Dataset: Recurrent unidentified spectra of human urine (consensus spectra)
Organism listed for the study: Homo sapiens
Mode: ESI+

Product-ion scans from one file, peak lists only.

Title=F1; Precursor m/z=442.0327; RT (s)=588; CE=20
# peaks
1. 178.2261, 12
2. 251.9679, 10
3. 266.0004, 11
4. 283.0117, 14
5. 284.0097, 46
6. 302.0211, 17
7. 326.0204, 100
8. 338.0212, 15
9. 340.0000, 12
10. 354.0152, 44
11. 366.0154, 13
12. 382.0103, 10
13. 384.0255, 8
14. 442.0316, 15

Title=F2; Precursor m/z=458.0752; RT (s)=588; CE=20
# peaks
1. 61.9375, 3
2. 70.9868, 6
3. 81.0709, 3
4. 162.1837, 6
5. 164.0888, 4
6. 174.1403, 7
7. 240.0191, 100
8. 272.0486, 5
9. 282.0297, 14
10. 282.0665, 9
11. 294.0298, 8
12. 315.1662, 6
13. 398.0418, 31

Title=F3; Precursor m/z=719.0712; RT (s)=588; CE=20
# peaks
1. 178.2247, 5
2. 379.0129, 100
3. 397.0240, 4
4. 542.0438, 3

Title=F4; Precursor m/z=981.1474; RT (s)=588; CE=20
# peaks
1. 61.9678, 7
2. 232.9855, 11
3. 260.2303, 7
4. 275.0081, 7
5. 292.9971, 29
6. 311.0082, 12
7. 330.9978, 37
8. 338.1037, 19
9. 349.0088, 18
10. 353.0188, 100
11. 371.0292, 28
12. 391.0194, 68
13. 444.6902, 7
14. 929.3741, 7

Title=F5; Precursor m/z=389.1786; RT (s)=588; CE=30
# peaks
1. 213.0760, 1
2. 389.1784, 100

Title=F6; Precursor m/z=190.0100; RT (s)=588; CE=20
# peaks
1. 55.0544, 6
2. 56.9650, 8
3. 71.9904, 10
4. 114.0374, 100
5. 115.0408, 5
6. 119.0529, 10
7. 142.0178, 6
8. 160.0283, 81
9. 162.0551, 5
10. 162.0917, 5
11. 166.9809, 9
12. 178.0389, 60
13. 183.0444, 6
14. 185.0122, 6

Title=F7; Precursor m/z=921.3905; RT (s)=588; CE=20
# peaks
1. 167.0342, 8
2. 186.0758, 11
3. 195.1777, 6
4. 204.0867, 17
5. 256.0815, 7
6. 274.0921, 100
7. 292.1027, 29
8. 357.1768, 6
9. 368.1167, 6
10. 371.0271, 6
11. 372.9313, 6
12. 460.4728, 6
13. 557.3522, 7
14. 607.4147, 6

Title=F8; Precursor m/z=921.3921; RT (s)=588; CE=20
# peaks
1. 100.8725, 4
2. 167.0339, 6
3. 178.2273, 14
4. 179.0335, 4
5. 186.0764, 7
6. 197.0444, 4
7. 204.0868, 12
8. 256.0816, 7
9. 274.0925, 100
10. 292.1031, 31
11. 293.1063, 5
12. 315.6890, 4
13. 357.1770, 11
14. 497.1299, 4

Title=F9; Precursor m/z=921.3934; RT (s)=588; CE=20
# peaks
1. 161.0505, 7
2. 163.9355, 7
3. 204.0868, 11
4. 274.0925, 100
5. 292.1031, 30
6. 294.1483, 7
7. 356.1127, 7
8. 357.1768, 8
9. 391.9534, 7
10. 531.4098, 7
11. 681.0781, 8
12. 708.3461, 7
13. 745.1884, 7
14. 802.0106, 7

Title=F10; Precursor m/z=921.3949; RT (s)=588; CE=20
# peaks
1. 167.0342, 7
2. 204.0868, 23
3. 215.0546, 7
4. 253.2253, 7
5. 274.0924, 100
6. 292.1029, 20
7. 298.3639, 6
8. 357.1787, 8
9. 382.9855, 7
10. 383.7263, 7
11. 430.3531, 7
12. 669.1915, 8
13. 738.0190, 7
14. 779.8695, 8

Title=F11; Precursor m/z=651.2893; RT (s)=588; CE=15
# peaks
1. 154.1622, 4
2. 167.0345, 4
3. 178.2270, 7
4. 179.0344, 5
5. 215.0554, 5
6. 256.0818, 5
7. 274.0927, 100
8. 275.0961, 11
9. 292.1035, 34
10. 348.9635, 4
11. 403.2079, 5
12. 429.0904, 5
13. 585.3856, 4
14. 604.3083, 10

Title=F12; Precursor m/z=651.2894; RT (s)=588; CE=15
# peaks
1. 167.0341, 5
2. 179.0341, 4
3. 197.0443, 5
4. 215.0553, 4
5. 256.0823, 4
6. 274.0926, 100
7. 275.0964, 10
8. 292.1033, 21
9. 293.1067, 2
10. 403.2085, 2
11. 502.7686, 3
12. 604.3052, 9
13. 604.8105, 4
14. 605.3106, 3

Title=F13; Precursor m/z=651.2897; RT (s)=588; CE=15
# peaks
1. 58.0461, 3
2. 70.9150, 3
3. 167.0340, 9
4. 197.0445, 6
5. 214.0711, 3
6. 215.0551, 3
7. 256.0818, 5
8. 274.0926, 100
9. 275.0959, 11
10. 292.1031, 26
11. 403.2076, 4
12. 502.7657, 3
13. 604.3088, 11
14. 641.7615, 3

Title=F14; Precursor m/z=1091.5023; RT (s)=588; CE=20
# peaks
1. 143.0806, 6
2. 178.2251, 21
3. 216.0977, 21
4. 273.1201, 7
5. 284.8425, 7
6. 286.1400, 100
7. 287.1429, 12
8. 344.1565, 19
9. 359.1739, 6
10. 504.3990, 6
11. 569.4984, 7
12. 748.4031, 7
13. 909.8536, 7
14. 965.5350, 6

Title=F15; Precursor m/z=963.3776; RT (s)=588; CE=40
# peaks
1. 178.2283, 14
2. 197.0940, 42
3. 236.1648, 100
4. 340.3719, 7
5. 387.6842, 7
6. 421.0789, 7
7. 438.2700, 7
8. 449.9053, 7
9. 459.4279, 7
10. 546.4616, 7
11. 633.8698, 7
12. 671.2579, 7
13. 731.8145, 8
14. 741.9097, 7

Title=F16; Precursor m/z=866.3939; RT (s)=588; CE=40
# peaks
1. 104.9018, 2
2. 171.1200, 2
3. 197.0941, 20
4. 198.0974, 5
5. 218.1539, 11
6. 236.1648, 100
7. 262.9397, 2
8. 266.8483, 2
9. 295.9251, 2
10. 316.1211, 11
11. 363.0378, 2
12. 506.1850, 3
13. 696.8156, 3
14. 722.2175, 3

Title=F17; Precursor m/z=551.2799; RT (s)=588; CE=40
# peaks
1. 70.0653, 13
2. 100.0345, 3
3. 203.1035, 5
4. 213.0072, 3
5. 218.1543, 12
6. 236.1650, 100
7. 237.0072, 3
8. 239.0003, 7
9. 242.7567, 3
10. 294.0807, 3
11. 316.1221, 12
12. 331.7315, 3
13. 408.0191, 3
14. 429.0056, 3

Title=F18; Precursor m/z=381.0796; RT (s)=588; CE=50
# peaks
1. 70.0652, 4
2. 81.0698, 3
3. 84.0808, 4
4. 85.0285, 4
5. 100.0759, 4
6. 145.0649, 6
7. 163.0755, 14
8. 165.0549, 4
9. 178.2266, 8
10. 195.0105, 3
11. 205.0165, 4
12. 205.0862, 100
13. 205.1337, 8
14. 272.9993, 4

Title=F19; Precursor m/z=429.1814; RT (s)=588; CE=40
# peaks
1. 73.0470, 4
2. 91.0575, 7
3. 114.0666, 100
4. 178.2250, 7
5. 189.0555, 3
6. 210.9695, 3
7. 211.9726, 3
8. 235.0607, 3
9. 236.1649, 23
10. 252.9912, 3
11. 253.0716, 4
12. 295.0089, 8
13. 316.1216, 6
14. 385.0555, 4

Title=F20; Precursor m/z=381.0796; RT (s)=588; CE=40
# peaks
1. 84.0807, 4
2. 95.0857, 3
3. 100.0758, 15
4. 113.0965, 3
5. 136.0482, 3
6. 139.0668, 3
7. 163.0755, 4
8. 165.0545, 5
9. 169.1334, 3
10. 178.2256, 5
11. 194.0581, 2
12. 205.0860, 100
13. 205.1338, 10
14. 270.0110, 4

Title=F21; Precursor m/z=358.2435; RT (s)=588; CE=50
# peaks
1. 56.9643, 6
2. 70.0645, 5
3. 85.0280, 3
4. 86.0961, 9
5. 87.0437, 10
6. 89.0593, 100
7. 90.0626, 2
8. 116.0700, 4
9. 121.0280, 3
10. 133.0855, 8
11. 178.2287, 5
12. 182.0808, 22

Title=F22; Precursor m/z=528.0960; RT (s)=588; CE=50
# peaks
1. 97.9898, 19
2. 116.0004, 33
3. 134.0110, 26
4. 142.0161, 25
5. 160.0267, 29
6. 170.0476, 25
7. 188.0582, 20
8. 196.0632, 16
9. 224.0219, 54
10. 237.0899, 55
11. 242.0325, 100
12. 255.1006, 55
13. 303.9789, 47
14. 321.9896, 29

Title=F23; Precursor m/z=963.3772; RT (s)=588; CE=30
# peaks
1. 197.0940, 11
2. 218.1544, 3
3. 236.1650, 100
4. 316.1217, 5
5. 338.1044, 7
6. 353.9489, 2
7. 754.7836, 2

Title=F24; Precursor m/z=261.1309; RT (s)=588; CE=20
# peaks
1. 261.1311, 100

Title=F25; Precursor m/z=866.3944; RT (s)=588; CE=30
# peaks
1. 197.0941, 6
2. 218.1539, 3
3. 236.1650, 100
4. 277.0517, 2
5. 316.1222, 6

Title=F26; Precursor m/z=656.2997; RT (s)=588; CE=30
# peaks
1. 197.0930, 6
2. 198.0963, 4
3. 236.1637, 3
4. 338.1028, 3
5. 339.1058, 3
6. 340.0997, 2
7. 341.1853, 100
8. 342.1887, 13

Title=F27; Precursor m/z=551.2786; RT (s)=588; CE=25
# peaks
1. 218.1535, 3
2. 236.1642, 100
3. 237.1676, 10
4. 316.1212, 3

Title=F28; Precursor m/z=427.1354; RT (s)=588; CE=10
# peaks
1. 251.1030, 29
2. 251.1256, 3
3. 251.1622, 1
4. 269.2113, 1
5. 427.1344, 100

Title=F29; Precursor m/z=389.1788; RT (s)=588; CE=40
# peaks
1. 70.0652, 1
2. 93.0699, 1
3. 213.0761, 1
4. 389.1786, 100

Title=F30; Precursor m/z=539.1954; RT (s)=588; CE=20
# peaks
1. 363.1631, 100
2. 539.1952, 54

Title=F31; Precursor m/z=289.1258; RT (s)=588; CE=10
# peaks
1. 288.9805, 1
2. 289.1259, 100
3. 289.2140, 1

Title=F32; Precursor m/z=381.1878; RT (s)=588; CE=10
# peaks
1. 317.1892, 1
2. 318.1558, 1
3. 381.1876, 100

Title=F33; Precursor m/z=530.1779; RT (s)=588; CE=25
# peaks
1. 354.1453, 100
2. 530.1773, 6

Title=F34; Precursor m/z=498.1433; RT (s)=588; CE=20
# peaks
1. 114.0663, 5
2. 168.1021, 100
3. 179.0164, 3
4. 186.1127, 4
5. 213.1235, 5
6. 322.1109, 5
7. 323.0330, 2
8. 498.1431, 47

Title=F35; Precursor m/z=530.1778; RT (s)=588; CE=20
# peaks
1. 354.1453, 100
2. 372.0787, 2
3. 530.1775, 24

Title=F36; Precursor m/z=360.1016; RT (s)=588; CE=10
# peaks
1. 167.0700, 1
2. 184.0967, 1
3. 316.0296, 1
4. 360.1015, 100

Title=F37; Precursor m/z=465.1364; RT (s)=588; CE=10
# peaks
1. 289.1039, 13
2. 294.0641, 9
3. 326.0363, 30
4. 465.1360, 100

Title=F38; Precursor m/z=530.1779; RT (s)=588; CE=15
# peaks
1. 354.1452, 80
2. 530.1774, 100

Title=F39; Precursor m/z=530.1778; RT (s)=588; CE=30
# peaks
1. 354.1451, 100

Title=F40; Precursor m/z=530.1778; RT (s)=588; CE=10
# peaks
1. 178.2267, 1
2. 354.1452, 11
3. 530.1775, 100

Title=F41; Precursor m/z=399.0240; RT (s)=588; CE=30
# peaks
1. 144.9810, 9
2. 162.9914, 7
3. 176.9864, 9
4. 186.9916, 9
5. 194.9968, 65
6. 213.0073, 72
7. 223.0606, 30
8. 223.0949, 28
9. 223.1080, 7
10. 235.0184, 13
11. 237.0074, 100
12. 255.0180, 47
13. 265.0025, 27
14. 283.0126, 11

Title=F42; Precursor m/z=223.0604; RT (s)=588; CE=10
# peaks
1. 85.0287, 1
2. 120.0811, 2
3. 194.9965, 1
4. 205.0857, 1
5. 213.0075, 1
6. 223.0604, 100

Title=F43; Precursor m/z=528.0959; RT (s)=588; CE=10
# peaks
1. 265.1148, 4
2. 285.0836, 1
3. 287.0983, 1
4. 430.9913, 1
5. 431.9887, 1
6. 447.0819, 1
7. 448.1385, 4
8. 528.0956, 100

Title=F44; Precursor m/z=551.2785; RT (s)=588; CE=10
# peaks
1. 236.1634, 100
2. 237.1668, 8
3. 551.2785, 51

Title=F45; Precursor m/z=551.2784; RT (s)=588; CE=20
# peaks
1. 236.1633, 100
2. 237.1668, 9

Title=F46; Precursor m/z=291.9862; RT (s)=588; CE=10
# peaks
1. 210.0136, 1
2. 212.0290, 11
3. 250.0026, 2
4. 250.0170, 1
5. 250.0388, 1
6. 250.9872, 1
7. 252.0182, 1
8. 268.0129, 2
9. 268.0490, 1
10. 268.9978, 1
11. 270.0288, 1
12. 274.0917, 1
13. 291.9861, 100

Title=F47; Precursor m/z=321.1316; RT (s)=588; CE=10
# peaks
1. 236.0217, 1
2. 253.9968, 1
3. 277.0185, 1
4. 280.0118, 1
5. 280.0479, 1
6. 298.0226, 1
7. 321.1315, 100

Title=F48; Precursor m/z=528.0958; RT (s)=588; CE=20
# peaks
1. 255.1004, 5
2. 265.1149, 7
3. 299.0904, 6
4. 303.9787, 4
5. 321.9895, 3
6. 386.0325, 5
7. 387.1219, 4
8. 404.1487, 25
9. 415.0111, 8
10. 432.0378, 8
11. 448.1385, 100
12. 449.1419, 14
13. 511.0691, 6
14. 528.0957, 97

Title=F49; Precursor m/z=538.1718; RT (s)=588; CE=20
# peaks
1. 252.0541, 100
2. 253.0617, 15
3. 254.0697, 8
4. 270.0647, 46
5. 271.0726, 18
6. 296.0441, 85
7. 297.0492, 8
8. 298.0598, 32
9. 323.0914, 8
10. 324.0991, 16
11. 368.0894, 29
12. 380.0894, 31
13. 423.1443, 25
14. 436.1521, 10

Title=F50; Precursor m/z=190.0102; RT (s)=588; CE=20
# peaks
1. 55.0543, 7
2. 56.9648, 8
3. 71.9904, 6
4. 114.0376, 100
5. 119.0527, 10
6. 142.0179, 63
7. 148.9772, 9
8. 149.0236, 11
9. 160.0285, 72
10. 162.0552, 7
11. 166.9810, 9
12. 167.0006, 14
13. 178.0368, 11
14. 178.9690, 6

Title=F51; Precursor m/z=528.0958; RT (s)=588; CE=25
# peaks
1. 237.0897, 12
2. 255.1003, 34
3. 299.0904, 19
4. 303.9787, 24
5. 321.9893, 19
6. 386.0323, 10
7. 387.1219, 12
8. 404.1485, 56
9. 415.0110, 19
10. 430.1278, 12
11. 432.0377, 13
12. 448.1385, 100
13. 449.1420, 13
14. 528.0958, 45

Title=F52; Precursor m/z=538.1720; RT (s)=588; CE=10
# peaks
1. 252.0541, 3
2. 296.0442, 19
3. 298.0597, 3
4. 314.0547, 3
5. 323.0918, 2
6. 368.0894, 10
7. 369.0965, 4
8. 380.0894, 2
9. 423.1444, 38
10. 424.1472, 5
11. 494.1817, 10
12. 495.1865, 3
13. 521.1709, 1
14. 538.1719, 100

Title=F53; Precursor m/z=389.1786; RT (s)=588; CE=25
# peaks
1. 213.0760, 1
2. 389.1785, 100

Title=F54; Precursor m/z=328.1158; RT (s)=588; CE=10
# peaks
1. 133.0858, 1
2. 190.0840, 6
3. 283.1752, 3
4. 287.0009, 3
5. 305.0116, 4
6. 323.0224, 1
7. 328.1158, 100

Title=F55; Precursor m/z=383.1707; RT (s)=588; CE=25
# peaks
1. 129.0644, 23
2. 130.0484, 100
3. 147.0750, 25
4. 207.0982, 34
5. 214.0776, 40
6. 226.1064, 16
7. 229.0374, 14
8. 237.0902, 19
9. 243.1331, 37
10. 255.1008, 59
11. 262.1067, 26
12. 299.0910, 14
13. 319.9518, 64
14. 322.1434, 50

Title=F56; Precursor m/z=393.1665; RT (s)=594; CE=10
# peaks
1. 121.0077, 1
2. 199.0218, 3
3. 215.2088, 2
4. 217.0472, 1
5. 217.1242, 2
6. 292.9982, 4
7. 311.0078, 2
8. 317.3101, 2
9. 352.0016, 2
10. 353.0179, 10
11. 370.0654, 2
12. 371.0304, 4
13. 375.1566, 8
14. 393.1679, 100

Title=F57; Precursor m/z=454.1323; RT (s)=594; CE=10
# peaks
1. 76.9065, 2
2. 188.8147, 2
3. 241.2504, 2
4. 283.1298, 3
5. 305.0270, 4
6. 323.0371, 34
7. 333.0442, 2
8. 354.1164, 3
9. 413.0178, 25
10. 413.0501, 3
11. 436.1223, 4
12. 442.8559, 2
13. 454.1325, 100

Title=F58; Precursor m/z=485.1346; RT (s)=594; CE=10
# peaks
1. 136.1558, 4
2. 154.8123, 5
3. 159.9866, 5
4. 165.1458, 3
5. 174.8671, 4
6. 178.2258, 16
7. 200.9563, 4
8. 230.1557, 5
9. 390.9818, 5
10. 431.9243, 5
11. 439.1280, 100
12. 449.0840, 4
13. 457.1397, 18
14. 485.1310, 50

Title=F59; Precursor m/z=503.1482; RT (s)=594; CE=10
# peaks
1. 100.0748, 1
2. 327.1153, 2
3. 472.1059, 7
4. 503.1480, 100

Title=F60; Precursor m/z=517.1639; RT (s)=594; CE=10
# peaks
1. 341.1311, 1
2. 472.1056, 2
3. 517.1636, 100

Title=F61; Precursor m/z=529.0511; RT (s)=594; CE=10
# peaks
1. 275.0074, 3
2. 289.9205, 2
3. 292.9977, 3
4. 330.9977, 11
5. 349.0089, 4
6. 353.0187, 21
7. 371.0283, 8
8. 390.9669, 4
9. 391.0190, 100
10. 408.9765, 4
11. 409.0278, 8
12. 529.0511, 8

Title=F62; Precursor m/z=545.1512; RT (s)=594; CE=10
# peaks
1. 65.9529, 2
2. 99.9680, 2
3. 137.0389, 2
4. 177.0548, 100
5. 178.2251, 8
6. 223.0406, 2
7. 286.1664, 3
8. 306.1987, 2
9. 327.7881, 2
10. 353.0868, 15
11. 369.1188, 8
12. 378.1241, 2
13. 405.4271, 2
14. 444.2766, 2

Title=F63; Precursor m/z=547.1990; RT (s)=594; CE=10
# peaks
1. 78.0218, 4
2. 132.8614, 3
3. 282.8620, 4
4. 305.0143, 4
5. 335.0474, 4
6. 364.1511, 4
7. 371.1925, 4
8. 377.1213, 4
9. 408.3278, 4
10. 421.1931, 4
11. 442.9715, 4
12. 444.5227, 4
13. 472.8210, 4
14. 547.1978, 100

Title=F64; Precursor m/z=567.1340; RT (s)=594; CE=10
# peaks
1. 152.8513, 2
2. 176.8301, 2
3. 263.9883, 2
4. 283.3363, 2
5. 353.2192, 2
6. 391.1002, 100
7. 408.1614, 2
8. 423.9163, 2
9. 424.6946, 3
10. 521.1170, 2
11. 567.1329, 69

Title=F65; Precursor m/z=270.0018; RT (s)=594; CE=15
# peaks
1. 190.0459, 100
2. 270.0020, 3

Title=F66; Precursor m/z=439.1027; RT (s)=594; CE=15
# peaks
1. 118.0861, 1
2. 240.0194, 2
3. 263.0901, 5
4. 263.1274, 1
5. 281.0108, 2
6. 319.0486, 2
7. 323.0220, 7
8. 335.0206, 2
9. 351.0157, 2
10. 379.0128, 13
11. 379.0703, 44
12. 397.0804, 15
13. 398.0418, 2
14. 439.1010, 100

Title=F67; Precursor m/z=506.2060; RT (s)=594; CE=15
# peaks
1. 122.0273, 8
2. 191.1435, 23
3. 209.1539, 100
4. 330.1359, 3
5. 330.1721, 35
6. 367.1743, 2
7. 385.1864, 6
8. 506.2042, 58

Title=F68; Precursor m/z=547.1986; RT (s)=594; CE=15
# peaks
1. 52.0557, 2
2. 125.9755, 1
3. 257.8351, 1
4. 286.8564, 1
5. 317.2711, 2
6. 330.3555, 2
7. 335.0825, 2
8. 350.2762, 2
9. 371.1439, 2
10. 387.0783, 2
11. 449.9255, 2
12. 518.4206, 2
13. 547.1981, 100

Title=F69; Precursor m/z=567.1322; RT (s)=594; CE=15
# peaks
1. 178.2251, 2
2. 379.0129, 4
3. 391.0999, 100
4. 567.1311, 13

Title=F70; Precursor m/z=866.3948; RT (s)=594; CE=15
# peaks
1. 236.1650, 100
2. 316.1217, 4
3. 338.1039, 6
4. 551.2796, 48

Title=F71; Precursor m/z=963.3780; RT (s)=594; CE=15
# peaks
1. 182.9165, 4
2. 216.0064, 3
3. 236.1651, 32
4. 316.1215, 17
5. 338.1041, 28
6. 339.1060, 4
7. 354.8351, 4
8. 358.3110, 4
9. 440.5135, 4
10. 476.1237, 3
11. 479.1538, 3
12. 551.2795, 100
13. 582.5750, 4
14. 755.7731, 4

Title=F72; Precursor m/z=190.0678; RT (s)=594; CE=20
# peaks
1. 107.0494, 5
2. 114.0374, 14
3. 117.0387, 5
4. 126.0438, 13
5. 139.0517, 39
6. 142.0177, 7
7. 146.0407, 5
8. 152.0593, 8
9. 160.0281, 10
10. 161.0648, 100
11. 166.9808, 7
12. 167.0014, 5
13. 168.0544, 10
14. 190.0675, 28

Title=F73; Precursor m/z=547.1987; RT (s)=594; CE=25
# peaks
1. 178.2289, 3
2. 211.0568, 1
3. 213.7834, 3
4. 228.1768, 2
5. 237.1358, 2
6. 265.1401, 2
7. 283.1138, 3
8. 349.1818, 2
9. 371.1648, 6
10. 390.6807, 2
11. 430.7467, 3
12. 447.1819, 3
13. 547.1985, 100

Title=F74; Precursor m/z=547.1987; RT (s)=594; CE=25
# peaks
1. 72.9865, 2
2. 109.9119, 1
3. 160.9241, 2
4. 232.2684, 2
5. 351.1615, 3
6. 371.1458, 2
7. 389.1295, 2
8. 390.2285, 2
9. 529.0113, 3
10. 547.1982, 100

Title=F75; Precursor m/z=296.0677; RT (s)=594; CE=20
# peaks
1. 163.9882, 2
2. 181.9979, 3
3. 198.0107, 2
4. 208.0144, 18
5. 232.9285, 2
6. 244.8866, 3
7. 250.2880, 2
8. 252.0409, 30
9. 255.0542, 8
10. 272.9226, 2
11. 273.0648, 7
12. 287.0825, 2
13. 289.6941, 2
14. 296.0671, 100

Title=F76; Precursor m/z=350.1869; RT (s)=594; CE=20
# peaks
1. 350.1876, 100

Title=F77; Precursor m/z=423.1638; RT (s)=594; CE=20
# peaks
1. 247.0376, 3
2. 247.0948, 17
3. 247.1084, 3
4. 247.1310, 100
5. 251.8996, 4
6. 265.0392, 2
7. 269.9101, 3
8. 283.0499, 4
9. 293.0342, 7
10. 307.0494, 6
11. 335.0444, 10
12. 363.0396, 6
13. 423.1626, 49

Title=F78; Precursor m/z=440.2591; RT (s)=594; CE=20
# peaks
1. 114.0666, 100
2. 353.0551, 2

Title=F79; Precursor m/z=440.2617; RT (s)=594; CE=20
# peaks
1. 114.0666, 100

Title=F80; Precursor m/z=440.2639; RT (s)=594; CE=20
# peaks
1. 114.0665, 100
2. 353.0563, 2

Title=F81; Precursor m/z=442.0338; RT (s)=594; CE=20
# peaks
1. 222.0093, 6
2. 251.9672, 9
3. 265.9986, 13
4. 283.0110, 8
5. 284.0098, 42
6. 302.0194, 18
7. 326.0196, 100
8. 338.0197, 19
9. 339.9986, 7
10. 344.0313, 6
11. 354.0152, 39
12. 366.0156, 11
13. 382.0097, 11
14. 442.0315, 20

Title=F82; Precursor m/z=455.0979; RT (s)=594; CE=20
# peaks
1. 187.0028, 21
2. 205.0131, 10
3. 214.9977, 19
4. 233.0083, 44
5. 247.0236, 9
6. 275.0188, 50
7. 279.0676, 13
8. 279.0849, 10
9. 293.0289, 12
10. 297.0636, 9
11. 297.0780, 9
12. 334.0258, 12
13. 396.0259, 28
14. 414.0369, 100

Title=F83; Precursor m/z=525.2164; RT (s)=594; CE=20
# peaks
1. 64.0928, 4
2. 163.0272, 4
3. 227.9543, 5
4. 281.2220, 4
5. 326.1916, 4
6. 349.1283, 5
7. 349.1839, 100
8. 356.8522, 4
9. 387.1395, 4
10. 410.7387, 4
11. 422.2767, 4
12. 445.1414, 4
13. 468.1897, 4
14. 525.2162, 58

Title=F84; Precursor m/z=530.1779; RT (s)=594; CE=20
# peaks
1. 50.9629, 2
2. 86.0791, 3
3. 113.0458, 3
4. 163.0393, 4
5. 168.7971, 3
6. 178.2250, 3
7. 204.0875, 3
8. 260.1231, 3
9. 354.1454, 100
10. 354.1831, 4
11. 367.9811, 3
12. 433.0275, 3
13. 500.5910, 3
14. 530.1763, 25

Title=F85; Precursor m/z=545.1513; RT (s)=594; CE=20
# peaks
1. 75.9583, 2
2. 177.0548, 100
3. 252.1695, 2
4. 314.1540, 2
5. 334.7100, 2
6. 360.9733, 2

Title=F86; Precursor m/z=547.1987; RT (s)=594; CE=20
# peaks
1. 78.0879, 2
2. 249.8158, 2
3. 338.3002, 2
4. 359.8913, 2
5. 446.7863, 2
6. 497.3506, 2
7. 547.1979, 100

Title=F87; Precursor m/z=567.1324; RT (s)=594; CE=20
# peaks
1. 379.0133, 4
2. 387.0598, 2
3. 391.1002, 100

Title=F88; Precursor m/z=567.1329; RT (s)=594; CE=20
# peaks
1. 181.1672, 2
2. 379.0136, 10
3. 391.1009, 100

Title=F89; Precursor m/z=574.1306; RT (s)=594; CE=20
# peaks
1. 397.1006, 7
2. 398.0989, 100

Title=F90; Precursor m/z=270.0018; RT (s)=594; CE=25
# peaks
1. 182.0252, 3
2. 190.0459, 100

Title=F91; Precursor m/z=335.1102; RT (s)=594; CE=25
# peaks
1. 149.0227, 8
2. 152.0311, 5
3. 190.1223, 28
4. 206.0241, 7
5. 214.9171, 4
6. 222.9919, 4
7. 232.9275, 4
8. 247.0502, 5
9. 248.0344, 4
10. 248.8996, 4
11. 274.0394, 8
12. 292.0222, 5
13. 293.0554, 4
14. 335.1096, 100
